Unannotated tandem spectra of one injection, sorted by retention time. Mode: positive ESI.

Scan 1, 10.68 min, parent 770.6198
143.104: 4
175.102: 5
181.158: 5
184.069: 4
199.166: 6
226.956: 5
233.118: 4
239.147: 6
241.205: 4
265.188: 4
269.227: 5
283.268: 12
284.265: 10
293.211: 6
329.222: 4
365.124: 6
366.135: 6
371.228: 5
433.207: 5
488.805: 5
618.589: 5
621.375: 5
633.929: 5
767.542: 5
767.592: 10
768.624: 7
768.849: 7
770.617: 100

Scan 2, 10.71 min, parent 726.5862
117.091: 11
159.143: 10
175.137: 26
186.127: 14
215.141: 9
233.172: 24
235.182: 17
247.827: 15
273.185: 15
274.177: 10
291.212: 10
302.205: 11
361.271: 11
383.927: 9
389.248: 25
438.277: 10
438.793: 14
447.291: 29
448.292: 12
496.826: 18
505.330: 16
525.363: 12
554.373: 11
554.872: 13
563.373: 12
679.457: 24
723.531: 16
726.591: 100

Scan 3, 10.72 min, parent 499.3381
90.978: 5
117.094: 5
137.096: 4
165.082: 6
198.079: 3
199.131: 3
215.103: 7
217.113: 4
243.137: 10
253.273: 4
259.127: 3
261.108: 9
262.108: 4
365.133: 3
377.294: 4
389.228: 3
391.250: 4
496.394: 3
497.395: 3
499.334: 100

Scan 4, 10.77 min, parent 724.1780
87.044: 13
115.076: 18
117.094: 33
157.119: 15
175.132: 40
186.122: 18
215.146: 20
233.175: 54
244.164: 18
273.186: 20
283.261: 100
284.267: 35
285.273: 12
291.217: 25
351.226: 12
389.250: 27
438.280: 21
447.290: 15
505.336: 23
506.329: 17
622.422: 17
679.466: 21
720.635: 19
721.541: 17
721.598: 14
721.641: 31
722.549: 12
722.641: 17

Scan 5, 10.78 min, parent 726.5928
101.098: 7
117.088: 9
175.137: 7
176.130: 6
227.121: 6
233.176: 16
244.164: 11
291.218: 7
331.211: 11
380.241: 8
389.249: 10
441.290: 7
447.288: 20
448.288: 6
467.304: 6
467.812: 8
496.330: 9
497.830: 6
505.341: 7
525.844: 8
554.861: 13
563.370: 7
641.414: 8
679.463: 18
680.462: 14
723.562: 14
724.589: 9
726.593: 100

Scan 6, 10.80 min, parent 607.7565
115.075: 60
117.092: 100
145.100: 24
157.098: 28
173.114: 35
175.132: 60
183.209: 36
198.119: 33
209.116: 34
226.952: 34
233.177: 51
255.161: 23
313.198: 74
337.099: 36
372.257: 24
380.242: 34
389.254: 74
407.312: 25
409.271: 48
445.278: 30
447.291: 55
504.318: 23
505.343: 45
525.348: 36
563.365: 31
564.386: 36
605.456: 57
605.487: 61

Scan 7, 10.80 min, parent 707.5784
89.060: 7
119.092: 8
127.075: 6
133.107: 6
158.964: 6
165.150: 5
175.130: 10
211.120: 6
215.135: 6
223.129: 6
226.957: 8
254.216: 5
279.265: 6
307.266: 5
309.280: 10
310.281: 8
311.294: 25
312.301: 15
365.135: 100
366.134: 20
367.140: 9
395.366: 8
532.046: 7
567.342: 5
704.487: 5
705.514: 12
705.572: 11
707.576: 96

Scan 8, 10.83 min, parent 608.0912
115.074: 26
117.092: 48
157.121: 72
175.133: 55
186.127: 59
215.168: 30
226.948: 29
233.173: 82
302.216: 32
313.197: 35
331.206: 38
367.272: 31
371.237: 41
380.237: 52
387.240: 39
389.249: 75
438.285: 35
447.291: 80
448.286: 27
496.837: 34
505.332: 100
506.334: 26
561.363: 37
564.382: 31
605.460: 85
605.513: 51
606.434: 54
606.484: 58

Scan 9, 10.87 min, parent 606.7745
108.083: 18
115.076: 25
117.090: 64
157.121: 22
175.130: 39
176.138: 29
186.120: 22
233.173: 86
234.179: 21
261.107: 15
291.214: 23
318.175: 18
319.179: 18
331.213: 22
380.247: 28
389.249: 88
390.258: 22
429.781: 15
445.275: 26
447.289: 100
448.295: 15
467.312: 16
496.838: 20
505.340: 60
506.330: 16
563.371: 74
603.459: 49
604.460: 29

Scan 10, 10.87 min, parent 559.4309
261.144: 7
273.140: 3
275.160: 100
276.164: 14
303.188: 4
559.428: 10

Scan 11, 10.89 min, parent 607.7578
115.077: 21
117.092: 71
157.119: 23
175.134: 45
186.121: 36
215.147: 17
233.174: 40
255.152: 15
313.197: 27
331.205: 18
380.245: 16
389.251: 60
390.255: 16
409.263: 19
438.285: 24
445.268: 20
447.288: 100
448.295: 35
466.298: 17
467.313: 19
487.322: 14
496.333: 15
505.336: 81
506.336: 16
554.365: 16
563.377: 43
564.380: 19
605.477: 18

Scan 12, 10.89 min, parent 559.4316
261.147: 3
275.161: 100
276.165: 18
303.193: 5
557.418: 3
559.427: 15

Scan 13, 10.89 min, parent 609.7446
117.089: 15
157.125: 9
175.134: 14
186.125: 18
233.172: 28
255.162: 9
291.206: 10
313.197: 13
331.210: 13
371.235: 14
387.235: 19
389.246: 38
390.257: 15
409.262: 19
438.288: 15
438.786: 9
447.294: 53
448.300: 12
467.315: 12
487.323: 10
496.331: 12
503.318: 10
505.333: 38
563.376: 40
606.485: 10
607.481: 22
607.529: 15
609.746: 100

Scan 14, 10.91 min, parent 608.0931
108.084: 21
115.074: 23
117.092: 38
157.120: 22
175.131: 52
186.126: 18
215.143: 20
233.174: 34
244.168: 22
273.185: 27
291.214: 18
302.211: 18
313.198: 21
331.204: 32
371.237: 14
389.252: 61
409.765: 19
429.278: 14
438.288: 17
447.290: 100
448.287: 24
503.326: 23
505.334: 46
506.340: 30
545.368: 17
561.360: 20
563.373: 58
605.453: 17

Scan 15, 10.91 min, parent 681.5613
197.132: 3
233.153: 3
283.260: 3
284.262: 12
337.104: 29
337.193: 3
338.105: 5
343.222: 3
365.135: 87
366.140: 26
367.135: 3
397.202: 3
399.211: 3
401.228: 4
427.221: 3
643.423: 3
678.539: 4
679.509: 4
679.553: 10
681.560: 100

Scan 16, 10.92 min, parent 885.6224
87.041: 14
101.097: 14
115.075: 21
117.092: 50
157.120: 15
175.132: 17
176.137: 22
203.125: 13
215.163: 23
224.168: 18
233.170: 32
244.159: 21
273.195: 16
287.182: 15
291.219: 14
292.216: 19
316.205: 14
320.751: 19
331.234: 30
367.262: 19
395.272: 13
407.298: 19
447.286: 15
531.303: 21
679.443: 19
882.667: 30
883.664: 34
885.620: 100

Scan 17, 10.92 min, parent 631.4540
95.083: 4
163.147: 5
200.164: 3
205.086: 3
223.136: 4
233.075: 11
243.212: 3
269.243: 4
271.246: 3
281.249: 4
282.286: 3
283.262: 49
284.268: 9
310.279: 5
317.170: 9
319.203: 3
345.204: 9
347.222: 4
366.139: 3
403.241: 4
407.351: 4
419.308: 3
590.368: 4
609.418: 4
609.739: 7
628.455: 4
629.460: 22
631.455: 100

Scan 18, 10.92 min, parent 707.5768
98.108: 3
151.096: 3
171.117: 3
184.078: 4
185.130: 3
253.111: 3
267.159: 5
296.263: 4
303.233: 3
309.277: 11
310.281: 5
311.294: 16
312.295: 7
313.300: 3
319.198: 3
336.179: 3
337.095: 4
365.135: 58
366.135: 14
367.157: 4
397.346: 4
473.975: 4
613.412: 4
643.419: 9
703.532: 3
704.521: 8
705.505: 8
707.577: 100

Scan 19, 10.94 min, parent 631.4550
109.107: 3
115.076: 3
127.111: 3
161.057: 3
177.120: 3
189.171: 4
209.113: 4
219.060: 3
233.072: 12
234.076: 2
259.167: 3
282.272: 2
283.263: 50
309.268: 3
317.178: 7
318.201: 3
319.185: 3
345.202: 8
346.210: 3
397.385: 3
403.241: 7
404.254: 3
536.460: 2
563.439: 3
609.747: 7
628.507: 3
629.452: 13
631.456: 100

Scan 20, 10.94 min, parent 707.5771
81.069: 3
109.100: 3
131.057: 3
138.102: 3
147.100: 2
163.153: 3
227.197: 3
257.157: 2
284.261: 2
309.278: 5
310.281: 12
311.288: 10
312.302: 2
365.078: 3
365.134: 78
366.133: 19
371.331: 3
395.291: 3
396.921: 4
409.334: 3
419.230: 2
447.335: 3
545.414: 4
643.465: 5
704.516: 9
705.517: 7
705.592: 3
707.576: 100

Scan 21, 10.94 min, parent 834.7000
95.079: 3
113.132: 3
139.078: 4
159.101: 3
175.131: 3
177.113: 7
205.079: 4
265.164: 4
271.266: 3
278.245: 6
287.196: 5
309.279: 100
310.278: 18
337.104: 6
353.299: 12
365.131: 5
441.507: 3
465.341: 4
549.431: 4
652.589: 5
764.562: 44
765.567: 36
766.600: 8
831.566: 10
831.603: 10
832.591: 5
832.643: 5
834.697: 25

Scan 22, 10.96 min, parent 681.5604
267.119: 4
283.259: 3
284.266: 5
337.104: 34
338.110: 7
365.133: 88
366.138: 14
367.139: 4
401.232: 7
427.207: 5
545.410: 3
679.483: 5
679.548: 17
681.561: 100

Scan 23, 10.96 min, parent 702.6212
85.065: 3
141.163: 4
149.135: 4
153.090: 3
159.114: 3
179.148: 3
223.091: 3
235.090: 3
236.084: 3
240.152: 4
245.232: 3
293.208: 3
309.277: 100
310.282: 16
311.291: 28
323.276: 3
337.106: 4
358.204: 3
365.136: 10
366.133: 4
387.249: 4
415.237: 5
417.130: 3
417.222: 10
418.225: 5
419.236: 7
699.484: 5
699.558: 9

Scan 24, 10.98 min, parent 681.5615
109.104: 3
337.102: 35
338.109: 8
365.135: 100
366.139: 19
367.139: 6
401.228: 9
427.206: 5
679.541: 17
681.563: 96

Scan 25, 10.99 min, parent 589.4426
131.104: 3
201.126: 3
217.118: 7
233.187: 4
249.139: 5
283.261: 4
303.197: 3
304.197: 5
305.134: 6
305.171: 100
306.175: 16
306.220: 3
308.259: 3
319.187: 6
447.341: 4
586.414: 6
587.431: 12
587.540: 7
589.444: 38

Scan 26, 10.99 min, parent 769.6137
124.098: 3
149.089: 3
205.087: 3
207.149: 4
233.080: 4
246.226: 2
283.259: 17
284.266: 14
346.274: 3
349.257: 4
418.315: 3
430.290: 3
445.285: 3
455.302: 3
456.405: 2
469.304: 3
487.305: 4
566.426: 4
568.448: 2
701.484: 3
745.195: 3
765.555: 16
766.573: 16
766.639: 4
767.596: 38
767.749: 2
767.818: 3
769.615: 100

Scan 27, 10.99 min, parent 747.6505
89.062: 3
262.249: 3
309.277: 100
310.280: 20
311.294: 10
465.329: 3
745.524: 8

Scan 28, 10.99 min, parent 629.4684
88.096: 9
152.137: 9
205.200: 9
207.150: 8
215.176: 8
227.086: 9
233.074: 52
283.261: 67
284.268: 12
309.275: 14
317.165: 26
325.202: 13
329.234: 9
343.190: 14
345.205: 67
346.208: 20
347.218: 29
348.225: 13
374.247: 10
397.383: 9
407.381: 10
445.334: 8
609.426: 12
609.744: 13
610.082: 8
626.482: 10
627.458: 16
629.466: 100

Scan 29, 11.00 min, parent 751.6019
89.058: 3
117.090: 3
129.050: 1
133.093: 2
175.152: 2
221.138: 2
226.948: 2
227.198: 12
233.148: 2
245.150: 1
255.228: 2
261.139: 1
261.220: 1
279.233: 1
309.278: 11
310.280: 15
311.293: 8
312.300: 2
325.215: 2
337.102: 3
465.325: 2
469.289: 1
471.255: 1
471.296: 2
629.471: 1
748.578: 2
749.563: 3
751.601: 100

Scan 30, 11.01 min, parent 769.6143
86.094: 4
93.074: 4
152.114: 6
155.113: 5
175.142: 4
205.192: 3
270.253: 3
283.262: 26
284.262: 4
308.264: 4
319.219: 3
386.214: 4
389.261: 4
409.289: 4
423.355: 3
457.324: 4
492.292: 4
557.441: 5
609.739: 3
630.441: 3
765.565: 18
765.646: 4
766.487: 4
766.569: 12
766.629: 4
767.514: 5
767.591: 50
769.611: 100

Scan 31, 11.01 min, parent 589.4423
84.091: 6
107.087: 5
123.113: 4
135.111: 4
137.096: 5
199.171: 20
216.925: 4
217.123: 4
233.067: 4
283.254: 6
301.249: 6
303.157: 7
305.170: 100
306.171: 22
308.974: 6
315.153: 4
319.193: 10
329.194: 5
385.262: 4
385.313: 7
390.305: 5
411.362: 4
453.285: 6
477.356: 4
586.464: 4
587.432: 15
587.540: 12
589.438: 36

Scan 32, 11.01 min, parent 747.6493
262.256: 5
309.277: 100
310.281: 25
311.293: 9
745.509: 10

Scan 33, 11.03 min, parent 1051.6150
170.124: 3
229.131: 2
249.160: 4
267.187: 3
276.882: 3
363.043: 3
393.272: 3
453.001: 3
454.036: 7
455.024: 5
471.039: 5
509.104: 3
510.095: 3
519.034: 3
527.088: 3
527.117: 4
639.236: 6
640.237: 3
642.225: 2
716.311: 2
782.546: 2
826.454: 3
827.447: 3
1043.211: 5
1049.403: 3
1049.606: 37
1049.765: 6
1051.618: 100

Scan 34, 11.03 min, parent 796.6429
133.089: 7
157.117: 5
173.132: 6
203.068: 6
209.149: 5
227.201: 100
228.203: 32
260.235: 6
263.125: 8
271.224: 9
283.265: 7
301.225: 6
307.153: 6
307.304: 6
309.275: 8
315.252: 8
326.944: 6
363.226: 6
411.352: 7
469.326: 6
499.333: 6
543.280: 6
562.453: 6
563.374: 6
793.527: 6
794.463: 5
794.580: 10
796.634: 56

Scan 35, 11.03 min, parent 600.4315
109.103: 13
151.112: 13
157.121: 15
181.122: 13
197.109: 14
215.143: 13
215.185: 13
243.175: 14
261.106: 13
261.181: 17
279.188: 63
309.227: 12
315.156: 28
317.176: 34
319.188: 100
319.232: 13
327.184: 13
365.138: 41
411.360: 52
443.344: 88
444.348: 28
447.294: 16
486.365: 18
501.393: 17
506.357: 12
597.456: 13
598.443: 16
600.436: 16

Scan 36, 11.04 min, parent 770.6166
120.087: 6
125.099: 4
151.111: 7
157.183: 6
195.123: 7
253.098: 5
262.253: 7
283.273: 6
284.264: 7
284.291: 6
289.178: 5
290.869: 5
305.254: 5
308.215: 5
337.125: 6
359.253: 5
469.322: 6
485.287: 9
486.293: 7
500.438: 5
612.421: 7
631.460: 8
655.488: 5
766.559: 7
767.543: 17
767.595: 64
768.605: 34
770.618: 100

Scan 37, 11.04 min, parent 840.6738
116.076: 6
133.087: 7
175.130: 7
177.108: 5
215.177: 6
227.199: 100
228.204: 17
229.122: 6
229.210: 7
271.161: 5
283.256: 7
284.283: 5
310.286: 12
325.198: 6
337.097: 7
352.294: 5
447.286: 6
490.356: 5
498.390: 6
530.392: 6
589.357: 5
725.533: 6
777.572: 8
836.633: 7
837.616: 9
838.646: 11
838.691: 10
840.673: 53

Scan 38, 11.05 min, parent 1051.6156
156.957: 3
193.157: 2
273.202: 2
304.809: 2
315.173: 2
449.413: 2
453.033: 8
454.016: 3
510.089: 2
527.113: 5
529.113: 2
545.402: 3
589.373: 2
639.226: 5
640.232: 2
673.934: 2
740.327: 2
750.611: 2
757.418: 2
769.380: 3
822.611: 2
824.559: 2
954.121: 2
956.537: 2
957.592: 2
1049.168: 2
1049.604: 31
1051.618: 100

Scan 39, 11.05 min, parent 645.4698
122.036: 8
128.143: 9
175.113: 8
175.151: 9
191.065: 11
213.164: 8
265.093: 7
283.263: 14
295.270: 9
309.276: 9
315.158: 11
329.209: 8
333.170: 15
334.183: 14
359.212: 9
361.199: 24
365.135: 16
385.241: 12
386.230: 11
387.240: 8
389.221: 8
395.365: 9
412.358: 9
579.461: 10
583.481: 7
643.424: 20
643.488: 27
645.464: 100

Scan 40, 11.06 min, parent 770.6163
115.075: 9
117.083: 6
133.109: 9
153.088: 12
184.091: 7
185.131: 6
190.022: 8
227.174: 7
260.231: 10
261.248: 6
262.251: 8
284.265: 9
320.857: 7
337.105: 11
411.462: 7
416.327: 6
423.356: 8
438.780: 6
467.276: 8
527.410: 7
549.307: 7
643.411: 10
745.225: 10
766.666: 7
767.528: 14
767.603: 60
768.594: 48
770.613: 100

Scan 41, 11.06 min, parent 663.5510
99.092: 5
117.090: 5
123.084: 7
129.092: 6
135.118: 5
157.082: 5
227.197: 15
269.252: 5
284.267: 6
310.281: 6
311.294: 37
312.297: 13
319.181: 5
325.198: 12
329.242: 5
337.111: 6
345.199: 5
356.258: 7
361.205: 9
377.231: 6
383.210: 7
563.370: 5
597.476: 5
629.455: 7
660.483: 10
661.461: 18
661.525: 8
663.548: 100

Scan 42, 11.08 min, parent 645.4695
104.009: 9
105.069: 8
175.149: 8
248.142: 8
283.264: 13
291.222: 9
297.245: 11
303.192: 17
307.273: 8
323.273: 8
331.145: 8
333.165: 43
337.104: 16
359.222: 13
361.196: 18
362.235: 9
363.252: 9
364.263: 8
385.229: 15
385.265: 9
386.230: 10
387.224: 11
387.258: 9
389.224: 9
579.456: 11
643.432: 20
643.474: 28
645.466: 100

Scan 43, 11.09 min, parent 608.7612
83.088: 35
117.091: 39
153.091: 34
175.129: 74
195.095: 49
213.115: 42
227.194: 42
233.171: 84
291.215: 70
295.187: 40
313.194: 35
319.187: 43
321.192: 42
331.208: 40
337.108: 46
351.225: 87
371.245: 38
380.738: 42
389.254: 75
438.789: 39
447.288: 66
496.341: 41
505.330: 87
506.339: 48
563.378: 74
605.468: 100
606.456: 86
606.500: 54

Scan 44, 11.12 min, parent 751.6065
103.076: 2
133.082: 2
135.118: 3
145.100: 2
160.125: 2
215.167: 2
227.199: 47
228.206: 4
231.147: 2
233.171: 3
283.261: 2
309.243: 2
309.282: 9
310.281: 9
311.293: 8
312.294: 4
397.390: 2
411.358: 2
481.409: 2
513.432: 2
585.443: 3
617.466: 2
748.566: 5
748.659: 3
749.577: 5
749.998: 2
750.087: 2
751.604: 100

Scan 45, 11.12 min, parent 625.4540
109.106: 8
115.077: 8
117.092: 17
157.118: 18
175.133: 13
206.133: 8
211.098: 13
225.161: 8
233.174: 47
244.167: 10
286.855: 9
291.215: 12
309.279: 7
338.111: 9
341.208: 10
369.213: 10
389.254: 17
395.367: 13
409.261: 13
438.283: 8
447.296: 14
505.338: 10
506.348: 8
563.369: 10
621.414: 10
622.423: 8
623.322: 8
623.460: 100

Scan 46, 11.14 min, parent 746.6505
117.095: 4
133.085: 4
309.278: 100
310.281: 13
311.291: 12
467.314: 4
507.335: 3
679.479: 4
743.561: 5
744.505: 3
744.836: 9
746.652: 4

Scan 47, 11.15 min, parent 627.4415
99.082: 18
115.076: 47
117.090: 36
175.132: 18
186.124: 18
211.090: 18
226.949: 17
233.076: 18
233.174: 42
244.166: 18
291.213: 17
313.197: 19
325.200: 20
331.206: 17
389.251: 47
438.275: 23
445.273: 24
447.294: 100
496.336: 27
505.335: 48
561.360: 28
563.373: 32
621.415: 40
622.418: 17
624.463: 26
624.509: 24
625.445: 17
625.507: 32

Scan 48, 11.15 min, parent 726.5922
99.044: 9
117.094: 9
123.036: 7
143.110: 6
165.162: 8
175.142: 10
190.977: 6
227.124: 7
262.246: 14
284.271: 11
325.210: 7
337.112: 9
379.232: 8
380.249: 7
389.231: 8
400.249: 8
438.289: 14
460.295: 8
466.338: 6
483.384: 7
530.527: 7
554.375: 8
563.372: 8
632.431: 7
723.583: 70
723.716: 7
724.572: 42
726.588: 100

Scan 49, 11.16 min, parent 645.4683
121.103: 8
133.099: 9
167.106: 6
233.074: 11
233.173: 6
234.027: 6
234.116: 7
255.228: 6
283.262: 8
301.179: 9
305.217: 6
333.163: 15
333.264: 6
333.291: 9
347.210: 6
359.184: 8
359.217: 8
360.184: 6
362.193: 9
363.269: 11
387.262: 6
389.230: 10
599.733: 7
640.581: 6
642.483: 9
642.522: 6
643.450: 10
645.467: 100

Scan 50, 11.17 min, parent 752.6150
99.080: 4
183.173: 4
227.200: 100
228.202: 22
271.227: 3
310.286: 5
311.302: 6
749.569: 8
752.612: 75

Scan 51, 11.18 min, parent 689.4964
91.056: 4
125.001: 4
145.063: 4
161.129: 6
167.106: 8
175.156: 4
184.076: 4
197.227: 5
205.091: 5
207.097: 6
227.204: 5
255.165: 4
309.271: 5
345.234: 8
361.182: 4
380.743: 6
402.227: 5
403.240: 7
404.222: 5
405.268: 4
430.296: 5
603.446: 5
621.984: 4
659.473: 4
686.507: 8
687.459: 4
687.511: 15
689.494: 100

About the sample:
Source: Homo sapiens
MS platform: maXis
Study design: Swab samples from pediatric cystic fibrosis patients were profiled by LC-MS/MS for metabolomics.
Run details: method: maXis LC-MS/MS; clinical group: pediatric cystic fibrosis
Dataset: Pediatric CF samples
Keywords: Cystic fibrosis, pediatric
